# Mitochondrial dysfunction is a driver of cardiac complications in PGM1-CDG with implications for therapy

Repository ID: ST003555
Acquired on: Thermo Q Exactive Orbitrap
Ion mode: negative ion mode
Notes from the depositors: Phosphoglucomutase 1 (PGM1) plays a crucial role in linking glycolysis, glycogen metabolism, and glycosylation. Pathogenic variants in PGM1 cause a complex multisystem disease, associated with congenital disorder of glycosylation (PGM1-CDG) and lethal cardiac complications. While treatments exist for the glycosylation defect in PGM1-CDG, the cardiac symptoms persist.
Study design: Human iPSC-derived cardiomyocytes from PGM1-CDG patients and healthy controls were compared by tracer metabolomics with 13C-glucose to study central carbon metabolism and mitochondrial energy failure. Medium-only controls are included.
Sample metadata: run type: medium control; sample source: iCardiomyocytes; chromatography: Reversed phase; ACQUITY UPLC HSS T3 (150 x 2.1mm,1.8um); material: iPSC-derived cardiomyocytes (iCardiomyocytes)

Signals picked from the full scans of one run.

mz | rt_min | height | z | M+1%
190.258 | 28.01 | 1.2e6 | - | -
383.327 | 28.01 | 8.1e5 | 1 | 25
360.238 | 28.01 | 7.5e5 | - | -
103.040 | 28.03 | 6.2e6 | 1 | 4
283.239 | 28.03 | 3.1e6 | 1 | 16
428.313 | 28.03 | 9.1e5 | 1 | 23
343.259 | 28.04 | 5.1e6 | 1 | 17
323.233 | 28.04 | 3.6e6 | 1 | 18
383.254 | 28.04 | 2.4e6 | 1 | 20
302.233 | 28.04 | 5.7e5 | - | -
412.318 | 28.05 | 4.3e5 | - | -
396.275 | 28.06 | 1.6e6 | 1 | 24
259.181 | 28.06 | 9.0e5 | - | -
305.175 | 28.07 | 4.3e5 | - | -
420.239 | 28.07 | 4.0e5 | - | -
357.238 | 28.08 | 1.7e6 | 1 | 19
382.259 | 28.08 | 7.8e5 | - | -
194.155 | 28.08 | 5.1e5 | - | -
229.181 | 28.08 | 4.0e5 | - | -
324.254 | 28.08 | 3.7e5 | - | -
263.212 | 28.09 | 5.8e6 | 1 | 17
355.259 | 28.09 | 2.6e6 | 1 | 21
359.254 | 28.09 | 2.2e6 | 1 | 20
366.275 | 28.09 | 3.9e5 | - | -
338.233 | 28.10 | 7.6e6 | 1 | 20
353.280 | 28.10 | 2.1e6 | 1 | 20
249.149 | 28.10 | 1.3e6 | - | -
262.181 | 28.10 | 1.1e6 | - | -
207.150 | 28.10 | 6.8e5 | - | -
414.305 | 28.10 | 6.7e5 | - | -
479.313 | 28.11 | 1.1e6 | 1 | 30
171.139 | 28.12 | 4.9e6 | 1 | 10
320.222 | 28.12 | 1.5e6 | - | -
311.270 | 28.12 | 1.0e6 | - | -
508.376 | 28.12 | 4.1e5 | - | -
281.223 | 28.13 | 1.4e7 | 1 | 17
341.243 | 28.13 | 1.2e7 | 1 | 18
317.199 | 28.13 | 8.4e5 | - | -
313.238 | 28.13 | 3.9e5 | - | -
244.191 | 28.15 | 5.0e5 | - | -
